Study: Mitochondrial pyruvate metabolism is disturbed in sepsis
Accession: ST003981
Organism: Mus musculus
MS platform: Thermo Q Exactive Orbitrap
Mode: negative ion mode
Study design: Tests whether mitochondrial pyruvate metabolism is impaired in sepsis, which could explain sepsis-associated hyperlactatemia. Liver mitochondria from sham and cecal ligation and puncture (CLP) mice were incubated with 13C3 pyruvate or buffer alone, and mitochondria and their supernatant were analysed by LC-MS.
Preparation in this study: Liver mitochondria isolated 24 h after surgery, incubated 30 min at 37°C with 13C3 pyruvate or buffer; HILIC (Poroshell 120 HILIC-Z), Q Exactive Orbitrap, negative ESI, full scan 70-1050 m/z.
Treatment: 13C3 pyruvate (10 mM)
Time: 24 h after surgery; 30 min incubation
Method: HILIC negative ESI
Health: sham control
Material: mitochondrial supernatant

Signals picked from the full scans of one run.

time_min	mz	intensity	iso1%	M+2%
24.74	372.201	5.4e5	-	-
24.74	341.279	3.6e5	-	-
24.74	112.002	3.2e5	-	-
24.75	289.164	9.6e5	-	-
24.76	306.181	6.4e5	-	-
24.76	340.284	3.2e5	-	-
24.77	401.328	3.6e5	-	-
24.78	242.175	7.3e6	-	-
24.78	267.178	1.5e6	-	-
24.78	166.124	6.8e5	-	-
24.78	311.168	5.9e5	-	-
24.78	133.924	4.2e5	-	-
24.78	322.159	4.0e5	-	-
24.78	454.280	3.3e5	-	-
24.78	287.196	3.3e5	-	-
24.79	240.123	3.9e6	-	-
24.79	266.139	2.1e6	17	-
24.79	340.138	9.3e5	-	-
24.79	345.274	6.1e5	-	-
24.79	357.310	3.4e5	-	-
24.79	348.156	3.2e5	-	-
24.80	343.258	3.9e6	-	-
24.80	370.185	1.4e6	-	-
24.80	456.296	4.4e5	-	-
24.80	250.108	4.2e5	-	-
24.80	239.148	3.3e5	-	-
24.80	328.230	3.1e5	-	-
24.81	267.207	6.9e5	-	-
24.81	102.932	3.2e5	-	-
24.81	306.170	3.2e5	-	-
24.83	137.024	3.1e5	-	-
24.84	226.140	5.2e5	-	-
24.84	241.144	3.2e5	-	-
24.85	213.149	9.3e5	-	-
24.85	303.199	4.2e5	-	-
24.86	283.238	1.4e6	-	-
24.86	344.261	7.3e5	-	-
24.86	225.160	5.8e5	-	-
24.87	285.253	6.0e5	-	-
24.87	334.177	4.7e5	-	-
24.87	157.100	4.0e5	-	-
24.87	241.155	3.2e5	-	-
24.88	243.170	4.1e6	13	-
24.88	296.149	1.4e6	-	-
24.88	181.123	3.7e5	-	-
24.88	271.154	3.1e5	-	-
24.89	302.196	2.3e6	-	-
24.89	324.144	9.6e5	-	-
24.89	209.118	7.0e5	-	-
24.89	138.092	6.9e5	-	-
24.89	340.174	6.7e5	-	-
24.89	411.121	6.2e5	-	-
24.90	315.227	7.8e5	-	-
24.92	238.108	3.3e6	-	-
24.93	312.180	4.0e6	-	-
24.93	255.207	6.1e5	-	-
24.93	556.360	5.6e5	-	-
24.97	306.133	5.6e5	-	-
24.97	250.217	3.1e5	-	-
24.98	142.095	3.3e6	-	-
24.98	329.206	9.8e5	-	-
24.98	219.050	3.6e5	-	-
24.98	280.198	3.0e5	-	-
24.99	375.277	1.2e6	27	32
24.99	186.077	9.8e5	-	-
24.99	340.303	9.4e5	-	-
24.99	220.097	7.0e5	-	-
24.99	239.111	4.3e5	-	-
24.99	178.124	4.0e5	-	-
24.99	152.072	3.8e5	-	-
24.99	323.196	3.8e5	-	-
24.99	427.317	3.4e5	-	-
24.99	143.127	3.3e5	-	-
24.99	174.019	3.1e5	-	-
24.99	316.167	3.1e5	-	-
25.00	313.183	7.3e5	-	-
25.00	100.926	3.1e5	-	-
25.01	509.359	1.9e6	30	-
25.01	341.206	7.2e5	-	-
25.02	236.096	4.3e5	-	-
25.02	402.296	3.2e5	-	-
25.02	203.056	3.2e5	-	-
25.03	347.232	1.7e6	-	-
25.05	268.154	4.7e6	15	-
25.06	321.180	6.7e5	-	-
25.06	348.235	3.9e5	-	-
25.06	98.025	3.3e5	-	-
25.06	574.386	3.2e5	-	-
25.07	277.191	5.9e5	-	-
25.07	237.160	5.4e5	-	-
25.07	225.149	5.2e5	-	-
25.07	312.144	3.4e5	-	-
25.07	156.106	3.1e5	-	-
25.07	320.179	3.0e5	-	-
25.08	143.108	6.5e6	-	-
25.08	254.175	5.2e6	14	-
25.08	99.009	8.6e5	-	-
25.08	128.072	7.0e5	-	-
25.08	253.167	5.8e5	-	-
25.08	407.254	5.1e5	-	-
25.08	322.164	4.9e5	-	-
25.08	255.171	4.7e5	-	-
25.08	134.025	3.6e5	-	-
25.08	393.201	3.4e5	-	-
25.08	483.307	3.4e5	-	-
25.09	199.145	3.6e5	-	-
25.11	315.199	3.0e5	-	-
25.12	153.092	5.6e5	-	-
25.12	144.111	5.0e5	-	-
25.13	354.190	2.6e6	20	-
25.13	318.182	9.2e5	-	-
25.13	338.159	3.1e5	-	-
25.16	187.134	4.3e5	-	-
25.16	172.134	4.5e5	-	-
25.17	522.354	6.0e5	-	-
25.17	227.139	3.1e5	-	-
25.18	352.156	7.7e5	-	-
25.19	413.264	6.9e5	-	-
25.19	294.134	3.9e5	-	-
25.20	303.227	1.1e6	-	-
25.20	285.217	3.2e5	-	-
25.21	265.191	3.1e5	-	-
25.22	222.113	1.4e6	-	-
25.22	327.263	3.3e5	-	-
25.23	230.175	3.3e5	-	-
25.24	296.204	8.7e5	-	-
25.24	239.176	5.5e5	-	-
25.24	72.993	4.2e5	-	-
25.24	375.212	3.4e5	-	-
25.24	239.148	3.1e5	-	-
25.26	209.105	1.4e6	-	-
25.27	295.201	4.9e6	-	-
25.27	113.024	2.0e6	-	-
25.27	285.189	4.2e5	-	-
25.27	208.101	4.0e5	-	-
25.27	86.061	3.7e5	-	-
25.27	241.144	3.1e5	-	-
25.27	167.091	3.0e5	-	-
25.28	296.185	9.6e6	-	-
25.28	284.149	2.5e6	14	-
25.28	357.237	1.8e6	25	-
25.28	241.191	1.1e6	-	-
25.28	367.295	8.6e5	-	-
25.28	348.193	8.2e5	-	-
25.28	194.155	5.7e5	-	-
25.28	299.196	3.6e5	-	-
25.28	227.176	3.5e5	-	-
25.28	320.185	3.4e5	-	-
25.29	344.169	4.9e5	-	-
25.29	350.190	3.1e5	-	-
25.30	284.185	2.7e6	-	-
25.30	625.443	8.0e5	34	-
25.30	201.149	4.6e5	-	-
25.30	295.238	4.5e5	-	-
25.30	356.261	3.7e5	-	-
25.30	412.142	3.6e5	-	-
25.30	343.222	3.3e5	-	-
25.31	297.217	2.0e6	-	-
25.31	297.189	1.7e6	-	-
25.31	539.370	1.3e6	33	-
25.31	280.154	1.0e6	-	-
25.31	328.248	5.4e5	-	-
25.31	400.233	3.2e5	-	-
25.32	314.224	4.9e5	-	-
25.32	265.131	3.5e5	-	-
25.32	372.321	3.3e5	-	-
25.34	301.212	9.8e5	-	-
25.35	298.220	3.6e5	-	-
25.36	313.220	6.6e6	-	-
25.36	252.160	2.0e6	-	-
25.36	351.263	6.0e5	-	-
25.36	355.294	5.5e5	-	-
25.36	172.958	5.3e5	-	-
25.37	303.191	2.6e6	18	-
25.39	312.126	1.3e6	17	-
25.39	413.301	9.6e5	-	-
25.39	240.153	4.0e5	-	-
25.39	151.076	3.2e5	-	-
25.40	553.385	1.5e6	30	-
25.40	154.124	1.0e6	-	-
25.40	537.354	4.1e5	-	-
25.40	355.258	1.4e6	-	-
25.40	171.122	6.4e5	-	-
25.40	536.370	4.3e5	-	-
25.40	328.230	3.5e5	-	-
25.40	271.173	3.3e5	-	-
25.40	372.257	3.2e5	-	-
25.41	184.170	1.5e6	-	-
25.41	521.359	3.5e5	-	-
25.42	580.469	6.4e5	-	-
25.42	236.201	6.2e5	-	-
25.42	484.338	5.7e5	-	-
25.42	311.168	3.2e5	-	-
25.43	171.150	1.8e6	-	-
25.43	258.189	5.5e5	-	-
25.44	98.061	4.0e6	-	-
25.44	481.328	1.2e6	31	-
25.44	467.312	1.1e6	27	-
25.44	264.243	5.4e5	-	-
25.44	209.154	3.9e5	-	-
25.45	425.337	6.6e6	28	-
25.45	253.144	1.3e6	-	-
25.45	498.354	9.9e5	26	-
25.45	272.149	6.6e5	-	-
25.45	240.166	3.4e5	-	-
25.47	317.206	1.6e6	-	-
25.48	257.186	3.6e6	-	-
25.48	525.391	2.0e6	28	-
25.48	523.375	1.5e6	27	-
25.48	399.285	4.0e5	-	-
25.49	512.378	4.2e5	-	-
25.49	291.170	4.2e5	-	-
25.51	198.150	3.0e6	-	-
25.53	511.375	1.4e6	-	-
25.54	325.211	1.2e6	-	-
25.54	350.231	9.2e5	-	-
25.54	199.153	3.5e5	-	-
25.55	343.258	5.1e6	-	-
25.55	283.238	2.3e6	-	-
25.55	260.165	7.0e5	-	-
25.55	293.162	3.2e5	-	-
25.55	373.233	3.0e5	-	-
25.56	233.118	2.1e6	16	-
25.56	315.179	3.7e5	-	-
25.56	319.214	3.2e5	-	-
25.58	142.124	5.8e6	9	-
25.58	285.225	1.9e6	-	-
25.58	139.076	1.0e6	-	-
25.58	320.198	1.0e6	-	-
25.58	344.261	9.3e5	-	-
25.58	371.290	4.3e5	-	-
25.59	345.245	2.1e6	-	-
25.61	337.284	2.3e6	-	-
25.61	343.302	1.6e6	-	-
25.61	284.131	8.3e5	-	-
25.61	342.190	7.9e5	-	-
25.61	386.253	3.9e5	-	-
25.61	322.195	3.5e5	-	-
25.61	126.092	3.1e5	-	-
25.62	339.227	1.7e6	22	-
25.62	284.241	4.0e5	-	-
25.62	356.278	3.6e5	-	-
25.62	398.309	3.3e5	-	-
25.63	127.113	3.3e5	-	-
25.63	297.180	3.3e5	-	-
25.64	212.137	9.2e5	-	-
25.64	118.927	3.0e5	-	-
25.65	342.299	7.3e6	-	-
25.65	338.288	5.1e5	-	-
25.66	397.306	1.2e6	-	-
25.68	99.009	8.0e5	-	-
25.69	211.134	6.5e6	-	-
25.69	310.237	4.4e5	-	-
25.69	216.160	3.2e5	-	-
25.70	226.181	1.7e6	16	-
25.71	328.284	4.9e6	-	-
25.71	282.170	3.1e6	16	-
25.71	183.139	1.4e6	-	-
25.74	329.287	1.0e6	-	-
25.76	214.144	2.6e6	13	-
25.76	286.201	2.0e6	15	-
25.76	227.128	1.7e6	15	-
25.76	201.149	1.5e6	-	-
25.76	337.211	9.9e5	-	-
25.76	338.195	9.2e5	-	-
25.76	495.343	3.3e5	-	-
25.76	304.167	3.2e5	-	-
25.77	318.227	9.5e5	-	-
25.77	379.222	5.5e5	-	-
25.79	328.230	4.2e5	-	-
25.82	196.134	2.4e6	13	-
25.82	327.227	1.9e6	-	-
25.82	243.159	1.1e6	-	-
25.82	196.170	6.8e5	-	-
25.82	262.144	5.8e5	-	-
25.82	193.123	5.4e5	-	-
25.82	359.225	4.3e5	-	-
25.83	223.133	9.4e5	-	-
25.83	156.895	4.0e5	-	-
25.83	251.152	3.0e5	-	-
25.84	321.253	4.4e5	-	-
25.85	393.238	3.4e5	-	-
25.86	325.284	3.9e5	-	-
25.87	359.253	1.4e6	21	-
25.87	308.185	1.4e6	23	-
25.87	357.310	6.6e5	-	-
25.87	265.199	4.4e5	-	-
25.87	185.118	4.3e5	-	-
25.87	253.163	3.3e5	-	-
25.87	298.274	1.2e6	22	-
25.88	283.190	4.1e5	-	-
25.88	250.217	3.7e5	-	-
25.88	248.165	3.1e5	-	-
25.89	155.108	8.0e5	-	-
25.89	383.290	5.9e5	-	-
25.89	159.894	4.3e5	-	-
25.90	310.201	8.4e6	18	-
25.90	264.196	2.4e6	-	-
25.90	192.139	8.5e5	-	-
25.90	220.134	5.3e5	-	-
25.90	365.206	3.1e5	-	-
25.91	240.059	7.9e6	-	-
25.91	324.180	7.5e5	-	-
25.91	330.246	3.9e5	-	-
25.91	269.222	3.7e5	-	-
25.91	336.193	3.4e5	-	-
25.92	224.027	2.4e6	-	-
25.92	102.056	2.0e6	-	-
25.92	252.196	1.5e6	-	-
25.92	242.055	5.8e5	-	-
25.92	368.206	5.4e5	-	-
25.92	297.046	4.1e5	-	-
25.92	445.186	3.9e5	-	-
25.94	335.209	5.3e5	-	-
25.95	415.353	3.5e5	-	-
25.97	186.150	1.8e6	-	-
25.97	239.128	3.9e5	-	-
25.97	339.190	3.5e5	-	-
25.97	182.155	3.2e5	-	-
25.99	325.200	6.1e5	-	-
25.99	309.180	3.8e5	-	-
25.99	338.268	3.1e5	-	-
26.00	240.196	3.3e5	-	-
26.01	329.243	2.0e6	-	-
26.01	292.191	1.8e6	21	-
26.01	176.909	8.7e5	-	-
26.01	411.321	7.5e5	-	-
26.01	335.232	6.5e5	-	-
26.01	241.062	4.9e5	-	-
26.01	239.053	3.8e5	-	-
26.02	316.211	1.2e6	19	-
26.02	174.908	6.1e5	-	-
26.02	484.375	4.8e5	-	-
26.02	370.233	4.1e5	-	-
26.02	282.225	3.9e5	-	-
26.02	178.911	3.6e5	-	-
26.02	561.402	3.3e5	-	-
26.03	291.170	7.3e5	-	-
26.03	327.263	5.1e5	-	-
26.03	271.173	3.6e5	-	-
26.04	334.248	3.8e6	20	-
26.04	170.910	5.5e5	-	-
26.04	175.909	3.4e5	-	-
26.05	160.893	4.8e5	-	-
26.05	397.233	3.4e5	-	-
26.05	343.222	3.2e5	-	-
26.06	267.207	7.5e5	-	-
26.06	172.908	3.5e5	-	-
26.06	282.133	3.1e5	-	-
26.07	368.279	3.1e5	-	-
26.08	281.175	3.4e5	-	-
26.09	322.201	8.2e5	-	-
26.09	469.364	4.6e5	-	-
26.09	423.321	3.6e5	-	-
26.09	260.165	3.2e5	-	-
26.09	414.340	3.1e5	-	-
26.10	354.226	7.8e6	-	-
26.10	386.272	4.0e6	-	-
26.10	237.136	5.4e5	-	-
26.10	175.061	3.2e5	-	-
26.11	99.009	6.8e5	-	-
26.12	173.909	5.9e5	-	-
26.13	485.195	3.1e5	-	-
26.14	283.103	2.4e6	-	-
26.14	355.230	1.6e6	-	-
26.14	387.275	4.5e5	-	-
26.14	313.164	3.4e5	-	-
26.15	187.134	8.1e5	-	-
26.15	255.179	4.4e5	-	-
26.16	385.305	3.9e6	23	-
26.16	368.315	6.2e5	-	-
26.17	257.194	3.9e5	-	-
26.17	303.227	3.5e5	-	-
26.18	296.204	3.5e5	-	-
26.18	346.258	3.2e5	-	-
26.19	372.201	3.4e5	-	-
26.19	323.196	3.1e5	-	-
26.21	167.144	3.1e5	-	-
26.23	326.195	2.5e6	16	-
26.23	365.243	2.1e6	23	-
26.23	185.118	3.5e5	-	-
26.23	354.263	3.1e5	-	-
26.24	239.067	2.0e6	-	-
26.24	395.254	1.2e6	-	-
26.24	359.209	4.6e5	-	-
26.24	384.201	4.4e5	-	-
26.24	381.310	3.6e5	-	-
26.25	220.146	3.9e5	-	-
26.26	100.077	8.9e5	-	-
26.26	143.127	4.1e5	-	-
26.26	225.160	3.3e5	-	-
26.26	411.249	3.1e5	-	-
26.27	279.207	1.7e6	15	-
26.27	416.021	1.6e6	-	-
26.27	236.105	1.1e6	-	-
26.27	221.154	9.4e5	-	-
26.27	194.155	8.6e5	-	-
26.27	324.235	6.1e5	-	-
26.27	296.131	5.9e5	-	-
26.27	167.071	3.5e5	-	-
